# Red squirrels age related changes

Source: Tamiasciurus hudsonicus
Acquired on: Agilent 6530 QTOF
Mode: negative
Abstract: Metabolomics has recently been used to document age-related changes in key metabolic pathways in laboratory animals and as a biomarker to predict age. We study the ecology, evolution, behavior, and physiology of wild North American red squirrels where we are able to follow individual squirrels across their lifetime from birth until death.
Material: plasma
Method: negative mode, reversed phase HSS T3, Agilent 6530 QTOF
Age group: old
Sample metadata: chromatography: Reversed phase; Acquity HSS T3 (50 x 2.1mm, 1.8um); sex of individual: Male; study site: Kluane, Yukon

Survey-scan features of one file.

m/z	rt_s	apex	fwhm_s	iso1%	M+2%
164.931	21	1.5e3	6	-	-
164.929	27	1.7e3	5	-	-
195.811	30	2.0e3	3	-	-
197.807	30	1.9e3	3	-	-
259.816	30	1.9e3	3	-	-
148.949	30	4.8e3	3	19	-
164.836	30	3.8e3	3	-	-
272.959	30	2.2e3	2	-	-
216.937	31	2.6e3	3	-	-
145.098	31	2.2e3	2	-	-
294.953	32	8.1e3	3	-	-
102.956	32	5.7e3	2	-	-
199.069	32	2.8e3	4	-	-
104.954	32	2.1e3	3	-	-
824.970	32	3.5e3	2	-	-
674.980	32	3.4e3	3	-	-
281.073	32	2.4e3	3	-	-
332.921	33	6.5e3	4	-	-
128.960	34	2.4e3	3	-	-
290.855	35	9.1e3	2	-	-
344.820	35	8.8e3	2	-	-
472.763	35	7.3e3	2	-	-
414.804	35	6.7e3	2	-	-
530.721	35	5.7e3	2	-	-
348.814	35	5.5e3	2	-	-
412.807	35	5.2e3	2	-	-
532.717	35	4.4e3	2	-	-
470.765	35	4.4e3	2	-	-
542.747	35	4.0e3	2	-	-
358.843	35	3.7e3	2	-	-
416.802	35	3.2e3	2	-	-
490.736	35	1.6e3	2	-	-
160.915	35	6.9e3	2	-	-
462.735	35	6.0e3	2	-	-
96.922	35	5.3e3	2	-	-
162.912	35	5.1e3	2	-	-
834.465	36	1.7e3	3	-	-
502.600	37	1.0e4	2	-	-
272.753	37	8.6e3	3	-	-
202.978	37	8.2e3	2	-	-
558.565	37	6.8e3	3	-	-
119.907	37	6.5e3	3	-	-
284.733	37	4.9e3	4	-	-
286.731	37	3.9e3	3	-	-
460.615	37	3.2e3	3	-	-
320.894	37	3.1e3	3	-	-
612.697	37	2.1e3	3	-	-
436.816	37	2.0e3	3	-	-
438.812	37	1.7e3	3	-	-
384.678	38	1.0e4	3	-	-
560.561	38	1.0e4	3	-	-
123.968	38	1.0e4	3	-	-
386.676	38	8.9e3	3	-	-
212.797	38	8.7e3	4	-	-
562.559	38	8.5e3	3	-	-
154.839	38	7.3e3	4	-	-
504.597	38	7.1e3	3	-	-
446.635	38	6.2e3	3	-	-
388.674	38	5.3e3	3	-	-
564.557	38	4.4e3	3	-	-
382.683	38	4.1e3	3	-	-
80.882	38	4.1e3	3	-	-
78.885	38	3.5e3	3	-	-
342.693	38	2.9e3	4	-	-
448.632	38	2.6e3	3	-	-
344.689	38	2.4e3	3	-	-
121.904	38	2.2e3	3	-	-
110.861	38	2.0e3	4	-	-
181.923	38	1.6e3	4	-	-
367.066	39	8.1e3	3	-	-
292.030	39	7.9e3	4	-	-
210.023	39	6.0e3	3	-	-
164.998	39	4.6e3	4	-	-
152.007	39	4.6e3	3	-	-
294.028	39	2.6e3	3	-	-
166.819	39	1.9e3	4	-	-
168.815	39	1.7e3	4	-	-
224.777	39	1.6e3	4	-	-
108.864	39	2.2e3	4	-	-
956.979	40	2.4e3	8	-	-
173.051	40	8.0e3	2	-	-
136.994	40	6.0e3	4	-	-
403.953	41	9.4e3	3	-	-
324.093	41	8.0e3	2	-	-
287.043	41	7.0e3	3	-	-
260.982	41	6.8e3	5	-	-
220.936	41	6.7e3	4	-	-
461.912	41	4.9e3	3	-	-
957.968	41	3.5e3	5	26	-
552.958	41	3.5e3	3	-	-
233.032	41	3.4e3	2	-	-
280.893	41	2.8e3	3	-	-
177.040	41	2.7e3	3	-	-
463.911	41	2.5e3	4	-	-
211.054	41	2.3e3	2	-	-
201.989	41	2.1e3	3	-	-
365.117	41	1.7e3	2	-	-
154.059	41	1.5e3	4	-	-
527.003	41	1.5e3	3	-	-
701.186	41	1.4e3	2	-	-
427.077	41	1.4e3	2	-	-
126.020	42	5.5e3	4	-	-
160.062	42	4.3e3	4	-	-
459.916	42	3.6e3	3	-	-
114.021	42	3.1e3	2	-	-
131.040	42	2.2e3	10	-	-
521.870	42	2.1e3	4	-	-
517.873	42	2.0e3	4	-	-
577.828	42	1.6e3	3	-	-
316.092	42	1.6e3	3	-	-
336.852	42	1.5e3	3	-	-
955.971	42	8.9e3	6	-	-
258.983	42	6.0e3	4	-	-
278.895	42	2.9e3	4	-	-
404.104	42	2.8e3	4	-	-
127.039	42	2.6e3	3	-	-
118.051	42	1.9e3	5	-	-
188.057	43	1.0e4	4	-	-
87.010	43	9.2e3	4	-	-
208.845	43	8.4e3	5	-	-
349.088	43	7.5e3	3	-	-
326.759	43	7.0e3	5	-	-
212.841	43	6.2e3	5	-	-
140.996	43	6.1e3	3	-	-
116.034	43	5.8e3	4	-	-
154.881	43	5.7e3	5	-	-
267.070	43	5.1e3	2	-	-
328.757	43	5.0e3	5	-	-
272.796	43	3.9e3	5	-	-
324.763	43	3.2e3	5	-	-
384.718	43	2.9e3	5	-	-
338.109	43	2.9e3	4	-	-
202.925	43	2.5e3	4	-	-
284.775	43	2.5e3	3	-	-
444.674	43	2.3e3	4	-	-
330.754	43	2.3e3	5	-	-
78.920	43	2.1e3	5	-	-
338.851	43	2.0e3	5	-	-
80.918	43	2.0e3	5	-	-
398.827	43	2.0e3	4	-	-
152.048	43	1.9e3	5	-	-
197.025	43	1.8e3	6	-	-
119.948	43	1.7e3	6	-	-
382.721	43	1.7e3	4	-	-
205.069	43	1.7e3	5	-	-
286.772	43	1.6e3	5	-	-
502.632	43	1.6e3	5	-	-
446.671	43	1.5e3	4	-	-
226.816	43	1.5e3	5	-	-
175.026	43	9.5e3	4	-	-
306.058	43	9.1e3	4	-	-
158.045	43	5.4e3	4	-	-
201.802	43	5.2e3	6	-	-
322.991	43	3.5e3	4	-	-
340.874	43	3.0e3	5	-	-
386.715	43	3.0e3	5	-	-
113.023	43	2.6e3	6	-	-
193.815	43	2.3e3	6	-	-
310.103	43	2.0e3	6	-	-
442.677	43	1.7e3	6	-	-
402.114	43	1.6e3	4	-	-
282.779	43	1.6e3	5	-	-
164.836	43	1.5e3	15	-	-
115.997	44	3.4e3	2	-	-
982.989	44	2.2e3	9	-	-
130.997	44	1.8e3	5	-	-
328.919	44	8.1e3	4	-	-
174.040	44	6.3e3	4	-	-
405.032	44	5.2e3	5	-	-
88.988	44	4.3e3	25	-	-
386.878	44	3.9e3	4	-	-
306.937	44	3.8e3	4	-	-
388.875	44	3.7e3	4	-	-
324.986	44	3.5e3	4	-	-
388.099	44	2.3e3	6	-	-
213.002	44	2.1e3	5	-	-
381.008	44	1.5e3	3	-	-
96.923	45	3.8e3	5	-	-
310.968	45	7.0e3	5	-	-
272.958	45	6.0e3	4	-	-
111.010	45	4.9e3	4	-	-
427.012	45	3.7e3	3	-	-
303.002	45	1.9e3	3	-	-
176.992	45	1.8e3	7	-	-
412.890	45	1.6e3	4	-	-
332.949	46	4.8e3	5	-	-
354.933	46	2.0e3	3	-	-
352.775	46	1.7e3	6	-	-
209.066	46	1.7e3	4	-	-
212.872	46	4.6e3	4	-	-
156.915	46	3.9e3	9	-	-
236.856	46	3.3e3	8	-	-
350.778	46	1.5e3	7	-	-
146.950	47	3.5e3	2	-	-
260.020	47	3.1e3	3	-	-
292.818	47	2.9e3	7	-	-
214.875	47	2.8e3	4	-	-
154.918	47	9.6e3	14	-	-
234.859	47	5.1e3	8	-	-
164.950	48	5.2e3	3	-	-
176.900	48	2.4e3	8	-	-
102.957	48	1.9e3	3	-	-
207.837	48	1.5e3	3	-	-
148.043	48	5.5e3	4	-	-
190.972	48	2.2e3	3	-	-
289.065	48	1.8e3	5	-	-
205.839	48	1.7e3	4	-	-
206.003	48	1.6e3	5	-	-
166.019	49	3.4e3	7	-	-
260.878	49	1.9e3	7	-	-
318.837	49	1.6e3	4	-	-
348.909	49	1.4e3	3	-	-
115.004	49	4.7e3	4	-	-
252.953	49	2.6e3	6	-	-
213.889	50	6.2e3	4	-	-
288.920	50	5.0e3	3	-	-
215.886	50	4.8e3	3	-	-
262.897	50	2.1e3	3	-	-
264.901	50	1.9e3	5	-	-
256.981	50	1.7e3	4	-	-
250.950	50	2.9e3	3	-	-
316.955	50	2.8e3	4	-	-
155.007	50	1.5e3	4	-	-
258.996	51	9.6e3	4	-	-
260.993	51	3.9e3	5	-	-
230.959	51	2.0e3	4	-	-
326.984	51	1.8e3	5	-	-
313.051	51	9.9e3	4	11	-
146.045	51	8.4e3	5	-	-
320.987	51	5.2e3	4	-	-
305.001	51	2.7e3	3	-	-
342.971	51	2.6e3	3	-	-
247.045	51	1.8e3	4	-	-
381.036	51	1.6e3	3	-	-
425.067	51	1.5e3	4	-	-
359.061	51	1.4e3	4	-	-
307.026	52	1.9e3	2	-	-
193.068	52	1.4e3	8	-	-
444.996	52	3.3e3	5	-	-
221.008	52	1.8e3	5	-	-
381.982	53	2.0e3	5	-	-
165.034	53	1.7e3	4	-	-
300.008	53	1.6e3	4	-	-
301.914	53	1.6e3	5	-	-
389.919	53	1.5e3	5	-	-
410.021	53	1.4e3	5	-	-
355.964	53	1.4e3	3	-	-
187.991	54	8.6e3	4	12	-
305.942	54	6.4e3	5	-	-
166.010	54	6.4e3	4	-	-
337.019	54	5.9e3	3	-	-
116.070	54	5.8e3	5	-	-
298.007	54	4.6e3	5	-	-
399.009	54	4.3e3	4	-	-
131.043	54	4.0e3	5	-	-
352.063	54	3.6e3	5	19	-
394.978	54	3.0e3	3	-	-
273.074	54	2.8e3	11	-	-
327.927	54	2.6e3	5	-	-
391.072	54	2.5e3	3	-	-
430.085	54	2.2e3	2	-	-
396.976	54	2.2e3	5	-	-
339.017	54	1.9e3	4	-	-
366.139	54	1.8e3	4	-	-
456.965	54	1.7e3	3	-	-
478.947	54	1.5e3	5	-	-
196.026	54	1.5e3	4	-	-
379.991	54	1.4e3	3	-	-
264.074	54	6.0e3	5	-	-
359.997	54	2.8e3	5	-	-
113.021	54	2.8e3	8	-	-
367.937	54	2.2e3	5	-	-
245.951	54	2.2e3	5	-	-
420.993	54	1.7e3	3	-	-
266.078	55	5.1e3	5	-	-
205.071	55	1.5e3	4	-	-
101.025	55	5.6e3	7	-	-
116.035	56	4.6e3	6	-	-
224.973	56	4.4e3	6	-	-
202.974	56	2.3e3	5	-	-
257.028	56	2.7e3	4	-	-
341.030	56	2.6e3	4	-	-
227.067	57	2.7e3	5	-	-
269.025	57	2.4e3	2	-	-
283.052	57	2.1e3	3	-	-
250.950	57	2.3e3	3	-	-
158.045	57	1.9e3	6	-	-
252.959	57	1.6e3	6	-	-
280.049	58	4.9e3	3	-	-
175.025	58	3.2e3	11	-	-
238.033	58	2.9e3	4	-	-
305.004	58	2.7e3	6	-	-
312.940	58	1.8e3	8	-	-
188.055	58	6.1e3	4	-	-
292.081	58	3.0e3	11	-	-
159.031	58	1.7e3	6	-	-
203.029	59	2.4e3	4	-	-
221.012	59	2.0e3	12	-	-
379.096	59	2.0e3	11	33	-
333.093	59	8.6e3	8	18	-
186.044	59	6.4e3	4	-	-
202.046	59	5.5e3	8	-	-
160.062	59	5.2e3	6	-	-
263.038	59	4.5e3	7	-	-
350.040	59	1.8e3	7	-	-
260.054	59	1.7e3	7	-	-
404.099	59	1.7e3	5	-	-
396.046	59	1.4e3	13	-	-
179.176	59	1.4e3	5	-	-
230.994	60	5.6e3	5	-	-
174.040	60	5.4e3	5	-	-
328.963	60	5.0e3	3	-	-
205.038	60	4.7e3	3	-	-
444.998	60	3.2e3	5	-	-
146.045	60	2.5e3	5	-	-
127.037	60	2.4e3	9	-	-
287.043	60	2.3e3	3	-	-
349.034	60	2.0e3	6	-	-
251.073	60	1.6e3	7	-	-
210.015	60	6.0e3	4	-	-
133.050	60	5.8e3	6	-	-
248.991	60	3.5e3	3	-	-
270.974	60	3.2e3	5	-	-
377.042	60	3.2e3	4	-	-
114.056	60	2.1e3	4	-	-
323.002	60	2.0e3	3	-	-
319.052	60	1.7e3	6	29	-
327.049	60	1.7e3	5	-	-
71.014	60	1.7e3	6	-	-
257.019	60	1.5e3	3	-	-
321.000	61	3.8e3	3	-	-
266.972	61	3.0e3	4	-	-
357.100	61	2.1e3	5	31	-
145.061	61	2.1e3	7	-	-
335.050	61	7.5e3	4	-	-
286.970	61	6.2e3	4	9	-
264.990	62	9.9e3	5	11	-
224.978	62	4.8e3	6	-	-
259.001	62	3.3e3	5	-	-
359.057	62	2.5e3	9	37	-
381.034	62	2.4e3	7	-	-
257.077	62	1.6e3	5	-	-
310.969	63	7.9e3	5	11	-
111.010	63	4.0e3	6	-	-
130.051	63	2.9e3	6	-	-
325.024	63	2.5e3	3	-	-
303.045	63	8.6e3	6	13	-
157.012	63	8.4e3	17	-	-
288.983	63	5.5e3	3	-	-
332.951	63	3.5e3	5	-	-
139.015	64	1.8e3	3	-	-
169.047	65	5.5e3	3	10	-
101.025	65	5.3e3	4	-	-
247.044	65	3.0e3	12	-	-
252.946	65	2.0e3	4	-	-
238.892	65	1.8e3	17	-	-
260.877	65	1.4e3	8	-	-
118.942	65	4.9e3	5	-	-
312.942	65	2.7e3	5	15	-
57.036	65	1.5e3	5	-	-
216.909	66	6.9e3	24	-	-
316.102	66	1.6e3	8	28	-
305.041	66	2.8e3	4	-	-
254.980	67	3.9e3	5	-	-
192.993	67	3.7e3	3	-	-
194.927	67	2.6e3	11	-	-
312.938	67	2.7e3	4	-	-
325.030	67	2.2e3	7	-	-
203.019	68	3.4e3	3	-	-
240.039	68	1.9e3	5	-	-
264.071	68	1.8e3	6	-	-
236.968	69	4.9e3	5	-	-
174.977	69	3.0e3	5	-	-
73.030	69	2.0e3	6	-	-
335.062	70	1.6e3	7	-	-
164.947	71	5.3e3	16	-	-
195.810	71	9.2e3	12	-	-
199.804	71	5.2e3	12	-	-
248.049	72	4.1e3	3	-	-
331.090	72	1.7e3	6	-	-
185.993	73	9.2e3	6	-	-
167.003	73	4.9e3	6	-	-
187.992	73	3.1e3	6	-	-
372.105	73	9.0e3	5	21	5
288.878	73	6.4e3	6	9	94
196.022	73	6.2e3	5	15	-
396.116	73	5.2e3	5	17	-
257.078	73	5.2e3	4	-	-
308.097	73	5.0e3	7	19	-
164.012	73	4.2e3	5	-	-
302.051	73	2.6e3	7	-	-
305.943	73	2.3e3	5	-	-
292.873	73	2.1e3	6	-	-
399.010	73	1.8e3	5	-	-
418.097	73	1.5e3	6	-	-
166.010	73	1.5e3	4	-	-
280.064	74	8.8e3	4	-	-
240.045	74	3.2e3	7	-	-
302.049	74	3.0e3	5	-	-
289.116	74	1.8e3	3	-	-
